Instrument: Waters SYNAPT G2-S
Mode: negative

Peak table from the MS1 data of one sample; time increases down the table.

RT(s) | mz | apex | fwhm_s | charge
425 | 275.096 | 7.8e2 | 53 | -
425 | 308.127 | 5.4e2 | 29 | -
425 | 837.583 | 4.2e2 | 33 | -
425 | 101.941 | 4.1e2 | 29 | -
425 | 281.103 | 4.1e2 | 25 | -
425 | 111.008 | 3.4e2 | 98 | -
428 | 443.229 | 1.9e3 | 17 | 1
433 | 237.113 | 1.9e3 | 25 | -
433 | 338.159 | 1.2e3 | 17 | -
433 | 322.904 | 6.1e2 | 102 | -
433 | 337.165 | 4.9e2 | 57 | -
433 | 556.050 | 2.9e2 | 49 | -
437 | 118.927 | 7.5e2 | 78 | -
437 | 305.139 | 4.8e2 | 24 | -
437 | 323.186 | 4.2e2 | 44 | -
440 | 252.161 | 9.1e2 | 17 | -
440 | 353.198 | 7.1e2 | 54 | -
440 | 321.133 | 5.2e2 | 37 | -
440 | 268.868 | 3.6e2 | 40 | -
440 | 458.879 | 2.6e2 | 28 | -
440 | 431.221 | 2.4e2 | 45 | -
445 | 358.132 | 1.9e3 | 24 | -
445 | 361.165 | 1.4e3 | 32 | -
445 | 325.202 | 1.0e3 | 52 | -
445 | 279.161 | 6.3e2 | 32 | -
445 | 233.119 | 6.0e2 | 20 | -
445 | 354.174 | 5.1e2 | 17 | -
445 | 146.961 | 4.8e2 | 74 | -
445 | 774.542 | 3.5e2 | 24 | -
445 | 283.987 | 2.5e2 | 49 | -
448 | 303.127 | 1.5e3 | 17 | -
448 | 593.273 | 6.5e2 | 32 | -
448 | 370.170 | 6.2e2 | 37 | -
448 | 445.185 | 4.0e2 | 25 | -
448 | 242.943 | 3.0e2 | 45 | -
453 | 277.144 | 1.9e3 | 25 | -
453 | 377.197 | 1.6e3 | 28 | -
453 | 305.143 | 1.4e3 | 17 | -
453 | 268.038 | 1.3e3 | 20 | -
453 | 437.221 | 1.2e3 | 20 | 1
453 | 447.239 | 1.1e3 | 28 | -
453 | 307.194 | 8.7e2 | 40 | -
453 | 422.982 | 3.8e2 | 69 | -
457 | 777.368 | 1.5e3 | 45 | 1
457 | 435.205 | 1.5e3 | 24 | 1
457 | 309.171 | 1.4e3 | 17 | -
457 | 499.219 | 1.2e3 | 85 | -
457 | 551.047 | 1.0e3 | 70 | -
457 | 355.123 | 9.9e2 | 20 | -
457 | 555.044 | 9.6e2 | 106 | -
457 | 403.174 | 4.8e2 | 37 | -
457 | 286.855 | 4.3e2 | 62 | -
457 | 256.846 | 4.0e2 | 102 | -
457 | 313.148 | 3.9e2 | 32 | -
457 | 218.868 | 3.7e2 | 57 | -
457 | 184.098 | 3.0e2 | 53 | -
462 | 309.206 | 9.2e2 | 28 | -
462 | 410.125 | 6.6e2 | 28 | -
462 | 557.006 | 5.1e2 | 72 | -
462 | 216.854 | 4.8e2 | 129 | -
462 | 124.008 | 4.8e2 | 32 | -
465 | 275.059 | 1.5e3 | 12 | -
465 | 349.166 | 1.0e3 | 20 | -
465 | 372.185 | 6.7e2 | 20 | -
465 | 397.108 | 3.8e2 | 15 | -
465 | 392.229 | 3.5e2 | 62 | -
465 | 334.138 | 3.1e2 | 28 | -
465 | 153.019 | 3.0e2 | 33 | -
469 | 293.178 | 1.4e3 | 45 | -
469 | 279.196 | 7.9e2 | 20 | -
469 | 375.181 | 7.7e2 | 15 | -
469 | 461.251 | 6.3e2 | 17 | -
469 | 292.155 | 5.2e2 | 25 | -
469 | 345.136 | 4.4e2 | 33 | -
469 | 505.257 | 3.4e2 | 33 | -
469 | 594.283 | 3.2e2 | 28 | -
469 | 390.890 | 2.5e2 | 37 | -
473 | 367.213 | 1.7e3 | 17 | -
473 | 809.395 | 1.7e3 | 65 | 1
473 | 328.158 | 1.5e3 | 20 | -
473 | 304.158 | 8.8e2 | 28 | -
473 | 445.224 | 8.5e2 | 33 | -
473 | 309.153 | 5.9e2 | 44 | -
473 | 273.077 | 4.2e2 | 65 | -
473 | 775.351 | 4.2e2 | 98 | -
473 | 395.257 | 4.1e2 | 97 | -
473 | 493.036 | 4.0e2 | 37 | -
473 | 257.047 | 2.5e2 | 20 | -
477 | 792.389 | 1.7e3 | 94 | -
477 | 416.320 | 1.5e3 | 25 | -
477 | 252.132 | 7.0e2 | 17 | -
477 | 379.211 | 6.1e2 | 74 | -
477 | 391.176 | 6.0e2 | 25 | -
477 | 410.860 | 2.6e2 | 28 | -
477 | 201.990 | 2.4e2 | 35 | -
482 | 387.095 | 1.4e3 | 17 | -
482 | 391.225 | 1.4e3 | 70 | -
482 | 316.947 | 6.3e2 | 33 | -
482 | 207.994 | 4.7e2 | 77 | -
485 | 390.141 | 1.6e3 | 15 | -
